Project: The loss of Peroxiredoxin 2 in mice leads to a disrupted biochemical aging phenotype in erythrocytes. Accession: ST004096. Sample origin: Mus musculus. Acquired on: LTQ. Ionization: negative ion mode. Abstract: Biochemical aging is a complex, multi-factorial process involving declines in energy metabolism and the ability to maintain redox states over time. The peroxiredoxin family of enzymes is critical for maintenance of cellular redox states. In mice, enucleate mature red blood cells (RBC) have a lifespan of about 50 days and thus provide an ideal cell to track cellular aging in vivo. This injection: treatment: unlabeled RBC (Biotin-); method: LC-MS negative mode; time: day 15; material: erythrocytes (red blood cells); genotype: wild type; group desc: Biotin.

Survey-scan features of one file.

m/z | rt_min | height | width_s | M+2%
364.8 | 0.55 | 1.8e4 | 2 | 6
264.9 | 0.56 | 6.0e5 | 3 | 2
132.1 | 0.56 | 1.6e5 | 3 | -
530.8 | 0.56 | 6.5e4 | 2 | 5
339.0 | 0.56 | 2.1e4 | 3 | -
450.8 | 0.57 | 2.9e4 | 2 | -
185.0 | 0.58 | 1.3e5 | 3 | -
191.0 | 0.58 | 2.1e4 | 3 | -
167.1 | 0.58 | 2.0e4 | 3 | -
362.8 | 0.59 | 5.7e4 | 2 | -
460.5 | 0.60 | 2.3e4 | 2 | -
117.1 | 0.60 | 1.4e4 | 3 | -
171.1 | 0.61 | 5.3e4 | 3 | -
366.7 | 0.61 | 2.5e4 | 3 | -
380.7 | 0.61 | 2.4e4 | 2 | -
684.3 | 0.61 | 1.7e4 | 3 | -
195.0 | 0.61 | 4.3e5 | 3 | -
292.8 | 0.61 | 2.5e5 | 3 | -
390.6 | 0.61 | 2.2e5 | 3 | -
488.5 | 0.61 | 1.6e5 | 3 | -
143.0 | 0.61 | 7.6e4 | 3 | -
586.4 | 0.61 | 6.2e4 | 2 | -
130.1 | 0.61 | 2.3e4 | 3 | -
103.1 | 0.61 | 1.4e4 | 3 | -
506.1 | 0.62 | 2.9e4 | 2 | -
603.6 | 0.62 | 2.8e4 | 1 | -
252.5 | 0.62 | 2.0e4 | 3 | -
146.1 | 0.63 | 4.8e4 | 3 | -
244.0 | 0.63 | 3.1e4 | 2 | -
565.1 | 0.63 | 1.7e4 | 5 | -
133.0 | 0.64 | 3.1e5 | 2 | -
135.0 | 0.64 | 9.8e4 | 5 | -
611.1 | 0.64 | 6.3e4 | 2 | -
708.7 | 0.64 | 3.5e4 | 2 | 13
207.0 | 0.64 | 3.2e4 | 2 | -
230.0 | 0.64 | 2.4e4 | 3 | -
302.8 | 0.65 | 2.9e4 | 3 | -
159.1 | 0.65 | 2.3e4 | 4 | -
158.3 | 0.65 | 1.4e4 | 4 | -
195.8 | 0.66 | 8.6e4 | 2 | -
193.8 | 0.66 | 6.7e4 | 2 | -
517.4 | 0.66 | 4.5e4 | 2 | -
464.4 | 0.66 | 4.4e4 | 2 | -
141.0 | 0.66 | 3.9e4 | 2 | -
197.8 | 0.66 | 3.8e4 | 2 | -
515.4 | 0.66 | 3.8e4 | 2 | -
182.0 | 0.66 | 3.4e4 | 2 | -
460.5 | 0.66 | 2.4e4 | 4 | -
516.5 | 0.66 | 2.2e4 | 6 | -
168.0 | 0.66 | 2.1e4 | 3 | -
355.2 | 0.66 | 1.5e4 | 3 | -
519.3 | 0.66 | 1.3e4 | 5 | -
99.2 | 0.66 | 2.0e5 | 4 | -
462.3 | 0.66 | 5.6e4 | 2 | -
197.1 | 0.66 | 2.2e4 | 3 | -
214.9 | 0.67 | 6.4e4 | 2 | -
213.0 | 0.67 | 5.9e4 | 3 | -
230.9 | 0.67 | 4.1e4 | 2 | -
412.7 | 0.67 | 4.0e4 | 3 | -
155.0 | 0.67 | 3.8e4 | 2 | -
157.1 | 0.67 | 3.3e4 | 5 | -
216.8 | 0.67 | 3.0e4 | 1 | -
109.1 | 0.67 | 2.9e4 | 2 | -
199.0 | 0.67 | 2.7e4 | 2 | -
201.0 | 0.67 | 2.6e4 | 2 | -
111.0 | 0.67 | 2.4e4 | 2 | -
396.1 | 0.67 | 1.8e4 | 5 | -
119.1 | 0.68 | 1.8e5 | 2 | -
202.9 | 0.68 | 5.9e4 | 2 | -
218.9 | 0.68 | 5.7e4 | 2 | -
121.1 | 0.68 | 5.2e4 | 3 | -
633.1 | 0.68 | 4.8e4 | 3 | -
252.6 | 0.68 | 4.1e4 | 2 | -
127.1 | 0.68 | 3.3e4 | 3 | -
137.0 | 0.68 | 3.2e4 | 2 | -
234.8 | 0.68 | 3.1e4 | 2 | -
484.5 | 0.68 | 2.9e4 | 3 | -
176.9 | 0.68 | 2.7e4 | 2 | -
193.0 | 0.68 | 2.7e4 | 3 | -
204.9 | 0.68 | 2.6e4 | 2 | -
312.5 | 0.68 | 2.5e4 | 6 | -
495.8 | 0.68 | 2.5e4 | 4 | -
500.3 | 0.68 | 2.4e4 | 2 | -
240.9 | 0.68 | 2.4e4 | 2 | -
418.7 | 0.68 | 2.3e4 | 2 | -
426.7 | 0.68 | 2.3e4 | 3 | -
437.0 | 0.68 | 2.3e4 | 3 | -
478.7 | 0.68 | 2.1e4 | 3 | -
612.2 | 0.68 | 2.1e4 | 3 | -
400.8 | 0.68 | 2.1e4 | 2 | -
430.4 | 0.68 | 2.1e4 | 3 | -
340.8 | 0.68 | 2.0e4 | 3 | -
352.5 | 0.68 | 1.9e4 | 3 | -
221.0 | 0.68 | 1.9e4 | 5 | -
324.7 | 0.68 | 1.9e4 | 3 | -
308.5 | 0.68 | 1.9e4 | 1 | -
506.3 | 0.68 | 1.9e4 | 3 | -
444.4 | 0.68 | 1.8e4 | 5 | -
589.3 | 0.68 | 1.8e4 | 4 | -
586.4 | 0.68 | 1.8e4 | 3 | -
